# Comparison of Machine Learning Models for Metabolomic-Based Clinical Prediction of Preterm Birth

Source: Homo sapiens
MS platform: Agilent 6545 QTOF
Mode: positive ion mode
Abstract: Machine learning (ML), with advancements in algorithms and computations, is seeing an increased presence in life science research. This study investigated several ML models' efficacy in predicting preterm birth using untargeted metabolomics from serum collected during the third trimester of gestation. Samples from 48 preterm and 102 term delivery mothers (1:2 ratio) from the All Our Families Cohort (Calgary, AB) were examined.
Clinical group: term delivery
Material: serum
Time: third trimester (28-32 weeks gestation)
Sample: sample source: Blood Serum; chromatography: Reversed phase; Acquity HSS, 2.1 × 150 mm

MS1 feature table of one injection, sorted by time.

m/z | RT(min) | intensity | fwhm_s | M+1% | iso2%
390.198 | 3.46 | 5.3e3 | 4 | 19 | -
394.232 | 3.46 | 4.4e3 | 7 | 21 | -
130.065 | 3.46 | 4.3e3 | 4 | 12 | -
143.072 | 3.46 | 4.2e3 | 4 | - | -
117.057 | 3.46 | 3.1e3 | 3 | - | -
257.098 | 3.46 | 2.3e3 | 10 | 14 | -
302.146 | 3.46 | 1.8e3 | 3 | - | -
91.054 | 3.46 | 1.8e3 | 5 | - | -
213.134 | 3.46 | 1.3e3 | 3 | - | -
379.182 | 3.46 | 1.3e3 | 4 | 22 | -
447.132 | 3.46 | 9.2e2 | 3 | - | -
122.026 | 3.46 | 9.0e2 | 4 | - | -
635.323 | 3.46 | 9.4e2 | 3 | 31 | -
432.217 | 3.47 | 1.1e3 | 2 | - | -
266.099 | 3.47 | 9.4e2 | 4 | - | -
270.097 | 3.47 | 8.4e2 | 6 | - | -
431.225 | 3.48 | 5.0e3 | 2 | - | -
373.191 | 3.48 | 1.3e3 | 15 | - | -
515.282 | 3.48 | 1.8e3 | 3 | 26 | -
206.079 | 3.48 | 1.1e3 | 3 | - | -
301.125 | 3.49 | 2.1e3 | 5 | - | -
238.107 | 3.49 | 1.7e3 | 3 | - | -
346.179 | 3.49 | 1.0e3 | 4 | - | -
178.133 | 3.49 | 1.5e3 | 5 | - | -
161.065 | 3.49 | 1.2e3 | 3 | - | -
208.101 | 3.49 | 8.9e2 | 3 | - | -
289.124 | 3.50 | 3.9e3 | 8 | - | -
317.119 | 3.50 | 3.5e3 | 4 | 13 | -
200.089 | 3.50 | 3.1e3 | 4 | - | -
464.234 | 3.50 | 1.4e3 | 4 | - | -
372.188 | 3.50 | 6.2e3 | 16 | - | -
114.091 | 3.50 | 2.6e3 | 4 | - | -
259.114 | 3.50 | 1.3e3 | 12 | - | -
315.140 | 3.50 | 1.0e3 | 12 | - | -
172.052 | 3.51 | 2.6e3 | 3 | - | -
197.128 | 3.51 | 1.3e3 | 6 | - | -
299.112 | 3.51 | 9.3e2 | 4 | - | -
269.099 | 3.51 | 3.8e3 | 4 | - | -
237.159 | 3.51 | 1.0e3 | 4 | - | -
174.049 | 3.51 | 9.5e2 | 3 | - | -
189.123 | 3.52 | 3.2e3 | 3 | 13 | -
233.062 | 3.52 | 2.6e3 | 3 | - | -
240.122 | 3.52 | 1.8e3 | 5 | - | -
173.107 | 3.52 | 1.2e3 | 3 | - | -
199.156 | 3.52 | 1.1e3 | 3 | - | -
445.240 | 3.53 | 4.8e3 | 8 | 20 | -
602.312 | 3.53 | 2.2e3 | 3 | 31 | -
115.075 | 3.54 | 9.8e2 | 5 | - | -
177.050 | 3.54 | 9.6e2 | 4 | - | -
102.091 | 3.54 | 1.2e3 | 3 | - | -
156.112 | 3.54 | 1.0e3 | 3 | - | -
153.091 | 3.55 | 1.1e3 | 6 | - | -
506.245 | 3.55 | 4.7e3 | 4 | 22 | -
337.172 | 3.55 | 1.7e3 | 4 | 20 | -
167.068 | 3.55 | 1.2e3 | 5 | - | -
404.214 | 3.56 | 3.7e3 | 6 | 24 | -
171.062 | 3.56 | 1.4e3 | 4 | - | -
291.132 | 3.56 | 9.6e2 | 4 | - | -
319.162 | 3.56 | 4.6e3 | 8 | 16 | -
432.209 | 3.56 | 4.2e3 | 5 | - | -
153.051 | 3.56 | 3.2e3 | 4 | - | -
448.240 | 3.56 | 1.8e3 | 5 | 26 | -
150.043 | 3.56 | 1.4e3 | 2 | - | -
556.308 | 3.56 | 8.3e2 | 7 | 34 | -
169.017 | 3.57 | 6.6e3 | 4 | 8 | -
105.525 | 3.57 | 3.2e3 | 5 | - | -
305.096 | 3.57 | 2.7e3 | 2 | 15 | -
126.091 | 3.57 | 2.0e3 | 3 | - | -
131.036 | 3.57 | 1.8e3 | 4 | - | -
327.077 | 3.57 | 1.5e3 | 3 | - | -
96.520 | 3.57 | 1.4e3 | 4 | - | -
151.032 | 3.57 | 5.9e3 | 4 | - | -
113.059 | 3.57 | 3.4e3 | 4 | - | -
545.292 | 3.57 | 2.7e3 | 6 | 27 | -
180.100 | 3.57 | 2.4e3 | 5 | - | -
617.313 | 3.57 | 1.6e3 | 12 | 36 | -
103.590 | 3.57 | 1.3e3 | 3 | - | -
261.064 | 3.57 | 1.2e3 | 4 | - | -
210.043 | 3.57 | 1.1e3 | 4 | - | -
543.286 | 3.58 | 2.4e3 | 4 | 25 | -
148.112 | 3.58 | 2.1e3 | 3 | - | -
299.145 | 3.58 | 1.6e3 | 5 | - | -
226.015 | 3.58 | 9.2e2 | 4 | - | -
433.212 | 3.58 | 9.1e2 | 5 | - | -
165.138 | 3.59 | 1.2e3 | 4 | - | -
185.078 | 3.59 | 9.4e2 | 4 | - | -
187.095 | 3.59 | 8.3e2 | 7 | - | -
245.099 | 3.59 | 6.4e3 | 4 | 10 | -
158.117 | 3.59 | 2.5e3 | 4 | - | -
418.225 | 3.59 | 2.4e3 | 12 | 22 | -
410.227 | 3.59 | 1.8e3 | 6 | 23 | -
200.127 | 3.59 | 1.7e3 | 4 | - | -
298.125 | 3.59 | 8.6e2 | 4 | - | -
345.150 | 3.60 | 1.6e3 | 6 | - | -
159.065 | 3.60 | 9.0e2 | 4 | - | -
182.080 | 3.60 | 4.0e3 | 4 | - | -
263.079 | 3.60 | 1.5e3 | 4 | 17 | -
132.102 | 3.60 | 1.2e3 | 4 | - | -
109.041 | 3.60 | 9.1e2 | 4 | - | -
271.164 | 3.60 | 8.4e2 | 3 | - | -
303.140 | 3.61 | 3.0e3 | 4 | - | -
168.099 | 3.61 | 1.7e3 | 4 | - | -
154.084 | 3.61 | 1.1e3 | 4 | - | -
221.078 | 3.62 | 6.5e3 | 6 | 11 | -
229.104 | 3.62 | 4.2e3 | 4 | 10 | -
208.094 | 3.62 | 2.3e3 | 3 | - | -
239.088 | 3.62 | 1.9e3 | 5 | - | -
275.135 | 3.62 | 1.4e3 | 8 | - | -
194.080 | 3.62 | 1.1e3 | 5 | - | -
259.078 | 3.62 | 1.0e3 | 4 | - | -
189.123 | 3.63 | 4.6e3 | 3 | 9 | -
125.535 | 3.66 | 1.3e3 | 4 | - | -
185.104 | 3.66 | 1.1e3 | 5 | - | -
208.133 | 3.66 | 9.0e2 | 5 | - | -
117.549 | 3.66 | 3.5e3 | 4 | - | -
133.065 | 3.66 | 2.8e3 | 3 | - | -
96.080 | 3.66 | 2.5e3 | 4 | - | -
153.578 | 3.66 | 2.4e3 | 3 | - | -
311.126 | 3.66 | 2.3e3 | 2 | - | -
413.214 | 3.66 | 1.9e3 | 7 | 23 | -
198.083 | 3.66 | 1.5e3 | 3 | - | -
171.099 | 3.66 | 1.3e3 | 4 | - | -
97.538 | 3.66 | 1.2e3 | 4 | - | -
189.607 | 3.66 | 1.1e3 | 2 | - | -
214.015 | 3.66 | 9.5e2 | 3 | - | -
122.546 | 3.66 | 9.4e2 | 5 | - | -
239.070 | 3.66 | 9.0e2 | 4 | - | -
102.091 | 3.67 | 4.2e3 | 4 | - | -
76.523 | 3.67 | 2.2e3 | 4 | - | -
106.041 | 3.67 | 9.2e2 | 4 | - | -
234.109 | 3.67 | 1.6e3 | 4 | - | -
124.006 | 3.67 | 1.4e3 | 4 | - | -
301.134 | 3.69 | 1.2e3 | 9 | - | -
255.170 | 3.69 | 4.7e3 | 3 | 15 | -
158.096 | 3.69 | 1.9e3 | 5 | - | -
184.097 | 3.69 | 1.5e3 | 4 | - | -
172.097 | 3.69 | 8.3e2 | 4 | - | -
344.156 | 3.70 | 1.3e3 | 3 | - | -
161.064 | 3.71 | 1.3e3 | 4 | - | -
213.109 | 3.71 | 4.6e3 | 5 | 11 | -
300.201 | 3.71 | 2.8e3 | 3 | 11 | -
283.174 | 3.71 | 1.7e3 | 3 | - | -
177.051 | 3.71 | 9.6e2 | 11 | - | -
255.086 | 3.71 | 9.1e2 | 7 | - | -
259.114 | 3.72 | 6.0e3 | 3 | 12 | -
207.062 | 3.72 | 2.7e3 | 6 | - | -
209.137 | 3.72 | 2.5e3 | 3 | - | -
238.104 | 3.72 | 1.3e3 | 8 | - | -
102.032 | 3.72 | 1.0e3 | 3 | - | -
136.046 | 3.72 | 8.7e2 | 4 | - | -
122.046 | 3.72 | 1.9e3 | 4 | - | -
110.536 | 3.72 | 1.0e3 | 4 | - | -
225.042 | 3.73 | 3.0e3 | 3 | - | -
81.017 | 3.73 | 2.4e3 | 3 | - | -
163.072 | 3.73 | 2.2e3 | 4 | - | -
131.049 | 3.73 | 1.6e3 | 3 | - | -
187.096 | 3.73 | 1.5e3 | 8 | - | -
394.232 | 3.73 | 1.3e3 | 8 | - | -
151.078 | 3.73 | 1.2e3 | 5 | - | -
130.029 | 3.73 | 9.0e2 | 4 | - | -
169.086 | 3.73 | 2.1e3 | 6 | - | -
200.090 | 3.73 | 1.3e3 | 4 | - | -
297.130 | 3.73 | 1.1e3 | 6 | - | -
335.157 | 3.73 | 1.0e3 | 3 | - | -
249.070 | 3.74 | 1.7e3 | 6 | - | -
193.093 | 3.74 | 1.5e3 | 3 | - | -
653.361 | 3.75 | 3.0e3 | 4 | - | -
240.120 | 3.75 | 1.6e3 | 4 | - | -
273.130 | 3.75 | 1.1e3 | 5 | - | -
300.133 | 3.76 | 6.2e3 | 9 | - | -
159.113 | 3.76 | 3.7e3 | 3 | 9 | -
129.102 | 3.76 | 2.4e3 | 4 | - | -
330.144 | 3.76 | 2.2e3 | 3 | - | -
352.222 | 3.76 | 1.2e3 | 4 | - | -
330.177 | 3.77 | 2.8e3 | 3 | - | -
215.149 | 3.77 | 2.5e3 | 3 | - | -
239.138 | 3.77 | 2.2e3 | 3 | 18 | -
195.099 | 3.77 | 4.6e3 | 4 | 13 | -
180.099 | 3.77 | 4.3e3 | 4 | - | -
319.135 | 3.78 | 5.8e3 | 3 | 13 | -
343.031 | 3.78 | 3.7e3 | 3 | - | -
155.106 | 3.78 | 1.6e3 | 4 | - | -
359.166 | 3.78 | 2.2e3 | 4 | - | -
254.135 | 3.78 | 2.0e3 | 4 | - | -
446.225 | 3.78 | 8.7e2 | 16 | - | -
190.083 | 3.80 | 2.6e3 | 4 | - | -
193.084 | 3.80 | 2.6e3 | 6 | - | -
543.277 | 3.80 | 1.4e3 | 20 | - | -
133.538 | 3.80 | 1.2e3 | 7 | - | -
171.112 | 3.80 | 3.5e3 | 4 | 12 | -
431.232 | 3.80 | 2.1e3 | 10 | 21 | -
125.107 | 3.80 | 1.5e3 | 4 | - | -
388.182 | 3.80 | 1.1e3 | 5 | - | -
144.101 | 3.81 | 2.3e3 | 4 | - | -
464.235 | 3.81 | 2.1e3 | 3 | 43 | -
556.308 | 3.81 | 1.8e3 | 7 | - | -
617.313 | 3.81 | 1.6e3 | 5 | 35 | -
905.481 | 3.81 | 8.6e2 | 3 | 45 | -
475.226 | 3.81 | 8.2e2 | 4 | 46 | -
197.078 | 3.81 | 5.4e3 | 6 | - | -
315.147 | 3.81 | 2.8e3 | 4 | 47 | -
448.240 | 3.81 | 2.0e3 | 7 | 23 | -
501.266 | 3.81 | 1.4e3 | 11 | - | -
472.217 | 3.81 | 1.0e3 | 3 | 57 | -
344.157 | 3.81 | 9.2e2 | 3 | - | -
178.083 | 3.82 | 2.9e3 | 4 | - | -
156.102 | 3.82 | 9.3e2 | 4 | - | -
229.104 | 3.82 | 6.3e3 | 4 | 9 | -
102.091 | 3.82 | 3.5e3 | 4 | - | -
589.318 | 3.82 | 3.3e3 | 20 | - | -
505.300 | 3.82 | 2.5e3 | 12 | - | -
295.128 | 3.82 | 1.6e3 | 3 | - | -
139.075 | 3.82 | 1.3e3 | 6 | - | -
160.169 | 3.82 | 1.1e3 | 4 | - | -
271.114 | 3.83 | 3.0e3 | 11 | - | -
181.084 | 3.83 | 3.5e3 | 10 | - | -
483.256 | 3.84 | 4.3e3 | 13 | 24 | -
361.172 | 3.84 | 1.1e3 | 3 | - | -
97.065 | 3.84 | 9.8e2 | 7 | - | -
291.130 | 3.84 | 9.4e2 | 4 | - | -
243.083 | 3.85 | 2.8e3 | 6 | 14 | -
529.291 | 3.85 | 1.7e3 | 14 | - | -
245.135 | 3.85 | 1.4e3 | 4 | - | -
225.073 | 3.86 | 5.4e3 | 11 | - | -
146.059 | 3.86 | 1.2e3 | 5 | - | -
168.018 | 3.86 | 8.8e2 | 4 | - | -
152.068 | 3.86 | 8.3e2 | 4 | - | -
215.088 | 3.87 | 3.6e3 | 4 | 10 | -
185.115 | 3.87 | 2.4e3 | 3 | - | -
202.180 | 3.87 | 1.4e3 | 3 | - | -
389.177 | 3.87 | 1.1e3 | 4 | - | -
294.132 | 3.87 | 1.1e3 | 5 | - | -
285.130 | 3.87 | 2.9e3 | 6 | 16 | -
524.282 | 3.87 | 1.1e3 | 4 | - | -
195.099 | 3.88 | 5.4e3 | 3 | - | -
195.062 | 3.88 | 1.7e3 | 8 | - | -
115.075 | 3.88 | 8.4e2 | 4 | - | -
307.128 | 3.88 | 2.9e3 | 7 | 18 | -
253.154 | 3.89 | 5.2e3 | 3 | 13 | -
193.046 | 3.89 | 2.8e3 | 5 | - | -
138.091 | 3.89 | 1.6e3 | 3 | - | -
171.065 | 3.89 | 1.5e3 | 5 | - | -
257.135 | 3.89 | 1.4e3 | 3 | - | -
223.094 | 3.90 | 3.0e3 | 5 | - | -
196.095 | 3.90 | 2.6e3 | 3 | - | -
258.205 | 3.90 | 1.1e3 | 3 | - | -
250.083 | 3.90 | 1.0e3 | 6 | - | -
233.125 | 3.90 | 4.9e3 | 4 | - | -
308.110 | 3.90 | 1.3e3 | 3 | - | -
191.044 | 3.90 | 8.3e2 | 3 | - | -
330.177 | 3.91 | 2.4e3 | 3 | 21 | -
240.159 | 3.91 | 1.1e3 | 3 | - | -
199.057 | 3.91 | 2.4e3 | 3 | - | -
246.169 | 3.92 | 5.3e3 | 3 | 13 | -
243.119 | 3.92 | 4.3e3 | 8 | 12 | -
179.127 | 3.92 | 3.3e3 | 3 | 9 | -
359.166 | 3.92 | 2.5e3 | 7 | - | -
208.094 | 3.92 | 1.2e3 | 4 | - | -
144.101 | 3.92 | 3.9e3 | 3 | - | -
88.039 | 3.92 | 1.1e3 | 4 | - | -
171.112 | 3.93 | 6.3e3 | 3 | - | -
650.312 | 3.93 | 3.0e3 | 3 | 27 | -
190.083 | 3.93 | 1.8e3 | 3 | 15 | -
125.107 | 3.93 | 1.6e3 | 4 | - | -
289.124 | 3.93 | 6.0e3 | 4 | 12 | -
125.059 | 3.93 | 4.6e3 | 4 | 8 | -
478.250 | 3.93 | 2.1e3 | 7 | 23 | 24
147.041 | 3.93 | 1.7e3 | 2 | - | -
191.029 | 3.93 | 1.6e3 | 4 | - | -
445.230 | 3.93 | 1.0e3 | 5 | - | -
125.541 | 3.93 | 9.7e2 | 5 | - | -
265.153 | 3.93 | 8.6e2 | 3 | - | -
206.079 | 3.93 | 8.2e2 | 3 | - | -
105.033 | 3.94 | 1.5e3 | 4 | - | -
521.295 | 3.94 | 9.6e2 | 9 | - | -
239.125 | 3.94 | 5.7e3 | 3 | 13 | -
122.096 | 3.94 | 3.5e3 | 14 | - | -
194.117 | 3.94 | 2.8e3 | 4 | 12 | -
101.020 | 3.94 | 2.0e3 | 4 | - | -
256.116 | 3.94 | 1.1e3 | 4 | - | -
247.078 | 3.94 | 9.8e2 | 4 | - | -
80.507 | 3.94 | 9.2e2 | 4 | - | -
160.132 | 3.94 | 8.4e2 | 4 | - | -
344.226 | 3.95 | 3.7e3 | 3 | 14 | -
303.131 | 3.95 | 2.7e3 | 4 | - | -
176.068 | 3.95 | 2.4e3 | 4 | - | -
255.170 | 3.95 | 2.2e3 | 3 | - | -
124.075 | 3.95 | 1.0e3 | 5 | - | -
183.079 | 3.95 | 8.2e2 | 3 | - | -
170.081 | 3.96 | 1.3e3 | 4 | - | -
327.200 | 3.96 | 1.1e3 | 3 | - | -
206.012 | 3.96 | 1.0e3 | 4 | - | -
404.214 | 3.96 | 4.4e3 | 7 | 19 | -
192.063 | 3.96 | 3.4e3 | 4 | - | -
263.073 | 3.96 | 2.8e3 | 3 | - | -
163.038 | 3.96 | 2.3e3 | 3 | - | -
345.177 | 3.96 | 1.6e3 | 3 | 22 | -
499.251 | 3.97 | 1.4e3 | 3 | 27 | -
207.071 | 3.97 | 9.0e2 | 3 | - | -
291.167 | 3.97 | 6.4e3 | 3 | 16 | -
183.101 | 3.98 | 6.3e3 | 4 | 10 | -
211.057 | 3.98 | 1.3e3 | 5 | - | -
218.138 | 3.98 | 1.1e3 | 7 | - | -
590.322 | 3.98 | 9.0e2 | 21 | - | -
515.282 | 3.98 | 6.2e3 | 8 | 22 | 4
183.062 | 3.98 | 2.6e3 | 4 | - | -
654.346 | 3.98 | 1.9e3 | 9 | 37 | -
283.114 | 3.98 | 1.1e3 | 22 | - | -
764.429 | 3.99 | 2.2e3 | 6 | - | -
151.073 | 3.99 | 1.7e3 | 3 | - | -
189.013 | 3.99 | 2.3e3 | 3 | - | -
284.139 | 4.00 | 1.2e3 | 4 | - | -
427.230 | 4.00 | 8.4e2 | 7 | - | -
305.148 | 4.01 | 1.1e3 | 4 | - | -
97.065 | 4.01 | 1.0e3 | 7 | - | -
557.293 | 4.01 | 8.8e2 | 24 | - | -
175.034 | 4.02 | 5.4e3 | 9 | - | -
255.120 | 4.02 | 3.3e3 | 11 | - | -
559.308 | 4.02 | 2.2e3 | 20 | - | -
290.158 | 4.02 | 1.1e3 | 3 | - | -
363.161 | 4.02 | 3.8e3 | 3 | 14 | -
728.382 | 4.02 | 1.7e3 | 5 | 38 | -
198.110 | 4.02 | 1.4e3 | 7 | - | -
223.153 | 4.02 | 1.1e3 | 4 | - | -
226.105 | 4.02 | 1.1e3 | 7 | - | -
386.203 | 4.03 | 2.2e3 | 16 | - | -
158.117 | 4.03 | 1.6e3 | 7 | - | -
95.085 | 4.03 | 1.4e3 | 9 | - | -
301.151 | 4.03 | 8.7e2 | 6 | - | -
154.122 | 4.03 | 1.3e3 | 4 | - | -
196.058 | 4.04 | 2.7e3 | 3 | - | -
330.144 | 4.04 | 1.2e3 | 4 | - | -
536.270 | 4.04 | 5.0e3 | 3 | 23 | -
700.387 | 4.04 | 3.2e3 | 19 | 33 | -
189.050 | 4.04 | 2.5e3 | 3 | - | -
667.377 | 4.04 | 1.6e3 | 8 | - | -
128.070 | 4.04 | 8.3e2 | 4 | - | -
542.300 | 4.05 | 2.1e3 | 20 | - | -
174.112 | 4.05 | 2.1e3 | 3 | - | -
213.073 | 4.06 | 9.8e2 | 4 | - | -
155.106 | 4.06 | 1.0e3 | 4 | - | -
524.282 | 4.07 | 2.4e3 | 7 | 33 | -
165.048 | 4.07 | 2.2e3 | 4 | 13 | -
463.289 | 4.07 | 1.4e3 | 3 | - | -
293.185 | 4.07 | 1.0e3 | 3 | - | -
192.100 | 4.07 | 9.7e2 | 13 | - | -
100.075 | 4.07 | 2.5e3 | 10 | - | -
169.084 | 4.07 | 1.2e3 | 9 | - | -
433.203 | 4.08 | 2.0e3 | 3 | 18 | -
211.057 | 4.08 | 1.5e3 | 4 | - | -
595.327 | 4.08 | 1.1e3 | 14 | - | -
170.165 | 4.08 | 1.1e3 | 4 | - | -
366.237 | 4.09 | 5.7e3 | 3 | 18 | -
209.077 | 4.09 | 3.4e3 | 5 | 11 | -
128.107 | 4.09 | 2.8e3 | 4 | - | -
616.368 | 4.09 | 1.6e3 | 12 | - | -
414.198 | 4.09 | 1.4e3 | 4 | 24 | -
197.114 | 4.09 | 1.2e3 | 4 | - | -
235.069 | 4.09 | 9.2e2 | 5 | - | -
297.129 | 4.10 | 1.6e3 | 8 | 23 | -
275.079 | 4.10 | 1.3e3 | 5 | - | -
185.078 | 4.10 | 3.8e3 | 9 | 10 | -
640.359 | 4.10 | 2.9e3 | 13 | 18 | -
612.334 | 4.10 | 1.2e3 | 19 | - | -
115.040 | 4.10 | 8.5e2 | 6 | - | -
594.324 | 4.11 | 3.2e3 | 14 | - | -
441.245 | 4.11 | 2.1e3 | 6 | - | -
138.054 | 4.11 | 8.9e2 | 4 | - | -
398.203 | 4.12 | 9.5e2 | 10 | - | -
255.083 | 4.12 | 1.7e3 | 5 | - | -
289.151 | 4.12 | 1.5e3 | 18 | - | -
264.124 | 4.12 | 1.3e3 | 4 | - | -
243.083 | 4.13 | 1.1e3 | 4 | - | -
203.138 | 4.13 | 2.7e3 | 3 | 11 | -
202.083 | 4.14 | 2.4e3 | 3 | - | -
186.068 | 4.14 | 1.7e3 | 4 | 15 | 49
153.090 | 4.14 | 9.7e2 | 6 | - | -
344.193 | 4.14 | 6.5e3 | 8 | 17 | -
251.124 | 4.14 | 4.6e3 | 3 | 16 | -
95.049 | 4.14 | 1.6e3 | 4 | - | -
177.100 | 4.14 | 1.3e3 | 3 | - | -
472.241 | 4.14 | 8.3e2 | 8 | - | -
163.073 | 4.15 | 6.0e3 | 3 | 8 | -
141.091 | 4.15 | 2.1e3 | 4 | - | -
201.110 | 4.15 | 1.5e3 | 4 | - | -
263.138 | 4.15 | 9.8e2 | 3 | - | -
189.050 | 4.16 | 1.7e3 | 3 | - | -
205.084 | 4.16 | 1.4e3 | 4 | - | -
221.128 | 4.17 | 1.3e3 | 4 | - | -
265.119 | 4.17 | 6.3e3 | 6 | 13 | -
753.448 | 4.17 | 1.5e3 | 2 | 41 | -
257.098 | 4.18 | 1.9e3 | 4 | - | -
207.102 | 4.18 | 1.6e3 | 5 | - | -
152.036 | 4.18 | 1.3e3 | 3 | - | -
202.596 | 4.18 | 9.3e2 | 3 | - | -
160.133 | 4.18 | 4.9e3 | 3 | 8 | -
213.073 | 4.18 | 2.4e3 | 3 | - | -
372.497 | 4.18 | 2.0e3 | 4 | 53 | -
114.128 | 4.18 | 1.8e3 | 3 | - | -
550.259 | 4.18 | 1.8e3 | 3 | 57 | -
